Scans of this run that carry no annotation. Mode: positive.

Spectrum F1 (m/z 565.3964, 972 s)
big peaks [> 50 %] at m/z 294.204.
mid-size peaks [15–50 %] at m/z 497.386.
small peaks [≤ 15 %] at m/z 547.368, 521.279, 477.423, 399.269, 382.389, 361.086, 320.197, 295.212, 283.174, 241.147, 193.048, 57.070.

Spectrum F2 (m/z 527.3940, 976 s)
big peaks [> 50 %] at m/z 527.395, 57.069.
mid-size peaks [15–50 %] at m/z 478.333, 473.287, 459.143, 431.292, 371.282, 286.083, 270.250, 227.164, 158.124, 127.112, 99.119, 67.016.

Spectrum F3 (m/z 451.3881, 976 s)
big peaks [> 50 %] at m/z 451.384.
small peaks [≤ 15 %] at m/z 435.692, 435.359, 433.219, 423.387, 420.109, 419.349, 419.186, 417.334, 415.322, 405.052, 393.170, 223.126, 197.051.

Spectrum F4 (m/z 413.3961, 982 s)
big peaks [> 50 %] at m/z 413.398.
small peaks [≤ 15 %] at m/z 395.396, 381.200, 368.266, 357.336, 355.375, 348.967, 205.005.

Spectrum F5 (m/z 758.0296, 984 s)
big peaks [> 50 %] at m/z 536.888, 480.928, 270.317, 177.092.
mid-size peaks [15–50 %] at m/z 577.394, 565.347, 471.169, 365.205, 361.248, 339.997, 254.127, 198.156, 123.082, 89.059.

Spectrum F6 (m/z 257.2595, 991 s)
big peaks [> 50 %] at m/z 257.259.
small peaks [≤ 15 %] at m/z 239.234, 225.186, 139.144, 127.041.

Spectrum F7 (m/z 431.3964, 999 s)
big peaks [> 50 %] at m/z 431.396, 312.298.
mid-size peaks [15–50 %] at m/z 311.294.
small peaks [≤ 15 %] at m/z 399.386, 371.167, 351.265, 330.293, 322.112, 295.191, 282.266, 225.098, 150.136, 133.070, 57.068.

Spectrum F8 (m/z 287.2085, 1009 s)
big peaks [> 50 %] at m/z 223.154.
mid-size peaks [15–50 %] at m/z 71.050.
small peaks [≤ 15 %] at m/z 269.228, 255.044, 241.162, 240.151, 226.985, 223.207, 151.131, 134.990, 111.117, 95.082, 85.094, 69.071.

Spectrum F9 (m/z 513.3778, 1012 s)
big peaks [> 50 %] at m/z 513.375, 457.350, 95.049.
mid-size peaks [15–50 %] at m/z 487.011, 467.713, 467.360, 453.367, 401.398, 401.228, 391.147, 242.242, 171.105, 155.009, 67.014.

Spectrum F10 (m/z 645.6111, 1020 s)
big peaks [> 50 %] at m/z 308.276, 307.273.
small peaks [≤ 15 %] at m/z 498.356, 484.369, 484.335, 413.099, 361.324, 360.329, 358.265, 338.346, 158.087, 99.117, 81.068, 57.071.

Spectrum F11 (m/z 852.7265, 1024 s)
big peaks [> 50 %] at m/z 371.280.
mid-size peaks [15–50 %] at m/z 338.341.
small peaks [≤ 15 %] at m/z 832.232, 497.384, 373.103, 355.070, 321.315, 245.173, 127.111, 104.107, 95.082, 83.049, 71.086, 58.065.

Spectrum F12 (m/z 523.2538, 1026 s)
big peaks [> 50 %] at m/z 523.260.
small peaks [≤ 15 %] at m/z 421.301, 413.407, 403.265, 338.279, 315.124, 282.032, 266.281, 217.150, 210.112, 185.071, 184.075, 183.117, 99.082.

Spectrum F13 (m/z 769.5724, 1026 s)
big peaks [> 50 %] at m/z 285.290.
mid-size peaks [15–50 %] at m/z 133.102.
small peaks [≤ 15 %] at m/z 337.199, 286.295, 189.112, 171.103, 153.093, 149.096, 130.157, 117.056, 111.081, 109.065.

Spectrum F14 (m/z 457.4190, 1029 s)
big peaks [> 50 %] at m/z 457.419.
small peaks [≤ 15 %] at m/z 448.293, 439.415, 433.719, 426.116, 425.856, 425.269, 424.945, 417.295, 410.872, 266.933, 187.134.

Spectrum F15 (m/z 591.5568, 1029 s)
big peaks [> 50 %] at m/z 307.273.
mid-size peaks [15–50 %] at m/z 108.081.
small peaks [≤ 15 %] at m/z 560.368, 559.371, 541.356, 532.252, 390.319, 253.102, 133.086, 104.108, 89.061, 71.085, 65.038, 59.049.

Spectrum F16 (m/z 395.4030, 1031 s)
big peaks [> 50 %] at m/z 395.402.
mid-size peaks [15–50 %] at m/z 339.344.
small peaks [≤ 15 %] at m/z 377.375, 363.191, 338.343, 283.268, 133.099, 85.103.

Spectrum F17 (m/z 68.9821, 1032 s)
big peaks [> 50 %] at m/z 69.046, 69.033.

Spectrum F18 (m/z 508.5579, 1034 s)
big peaks [> 50 %] at m/z 508.557.
small peaks [≤ 15 %] at m/z 490.448, 476.380, 403.221, 394.410, 377.254, 323.341, 212.086, 211.218, 184.074, 158.962, 96.009, 80.021, 69.033.

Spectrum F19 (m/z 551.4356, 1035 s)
big peaks [> 50 %] at m/z 551.435.
small peaks [≤ 15 %] at m/z 549.368, 542.382, 533.218, 515.446, 515.370, 495.345, 493.367, 483.338, 479.360, 295.197.

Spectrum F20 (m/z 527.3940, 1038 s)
big peaks [> 50 %] at m/z 527.386, 342.304, 149.096, 133.100.
mid-size peaks [15–50 %] at m/z 495.139, 456.271, 433.346, 386.282, 371.279, 186.219, 184.072, 126.948, 120.965, 105.066.

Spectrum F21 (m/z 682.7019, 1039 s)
big peaks [> 50 %] at m/z 342.357, 341.354.
mid-size peaks [15–50 %] at m/z 130.158.
small peaks [≤ 15 %] at m/z 636.533, 615.212, 413.299, 395.242, 371.680, 342.265, 293.195, 157.137, 156.138, 131.161.

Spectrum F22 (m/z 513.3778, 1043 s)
big peaks [> 50 %] at m/z 133.086, 89.062.
mid-size peaks [15–50 %] at m/z 436.160, 431.179, 328.195, 295.193, 293.189, 257.114, 257.075, 240.096, 221.138, 177.112, 149.035, 86.059.

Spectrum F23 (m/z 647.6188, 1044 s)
big peaks [> 50 %] at m/z 363.335, 307.273.
small peaks [≤ 15 %] at m/z 615.557, 499.170, 404.810, 364.336, 363.688, 308.276, 307.224, 268.001, 203.008, 163.106, 125.128, 104.105.

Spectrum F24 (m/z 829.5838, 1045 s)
big peaks [> 50 %] at m/z 341.351, 219.172.
mid-size peaks [15–50 %] at m/z 577.771, 551.391, 489.432, 397.195, 376.719, 237.077, 133.087, 90.063.
small peaks [≤ 15 %] at m/z 736.994, 487.445, 279.283, 89.057.

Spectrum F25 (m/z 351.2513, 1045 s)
big peaks [> 50 %] at m/z 351.251.
small peaks [≤ 15 %] at m/z 333.282, 322.142, 319.157, 282.692, 256.997, 240.923, 152.099, 139.073, 133.101, 118.963, 113.069, 89.058, 57.068.

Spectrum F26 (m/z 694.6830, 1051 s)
big peaks [> 50 %] at m/z 694.681.
mid-size peaks [15–50 %] at m/z 341.352.
small peaks [≤ 15 %] at m/z 685.354, 677.669, 676.680, 648.268, 353.323, 342.202, 337.339, 336.325, 182.079.

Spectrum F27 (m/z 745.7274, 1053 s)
big peaks [> 50 %] at m/z 405.383, 363.335.
small peaks [≤ 15 %] at m/z 723.387, 701.608, 667.460, 627.382, 406.381, 406.328, 405.343, 219.178, 215.007, 184.073, 177.110, 59.047.

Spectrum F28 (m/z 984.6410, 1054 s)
big peaks [> 50 %] at m/z 644.297, 643.293.
small peaks [≤ 15 %] at m/z 645.297, 364.338, 363.331, 341.352, 104.106.

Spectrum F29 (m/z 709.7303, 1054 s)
big peaks [> 50 %] at m/z 369.385.
mid-size peaks [15–50 %] at m/z 341.352, 130.160.
small peaks [≤ 15 %] at m/z 370.387, 363.332, 343.355, 342.358, 156.139.

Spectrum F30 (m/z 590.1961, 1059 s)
big peaks [> 50 %] at m/z 590.193.
mid-size peaks [15–50 %] at m/z 544.355, 518.471, 405.723, 277.099.
small peaks [≤ 15 %] at m/z 524.329, 514.277, 487.244, 285.168, 275.257, 254.006, 221.153, 119.085, 96.086.

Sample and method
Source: Mus musculus
Instrument: 6545 Q-TOF LC/MS
This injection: material: bronchoalveolar lavage fluid; treatment: LPS ARDS plus IL4 engineered EVs; health: ARDS model; latitude and longitude as deposited: 40.00 N, 83.02 W; extract: chloroform-methanol-water (1:3:1)
Data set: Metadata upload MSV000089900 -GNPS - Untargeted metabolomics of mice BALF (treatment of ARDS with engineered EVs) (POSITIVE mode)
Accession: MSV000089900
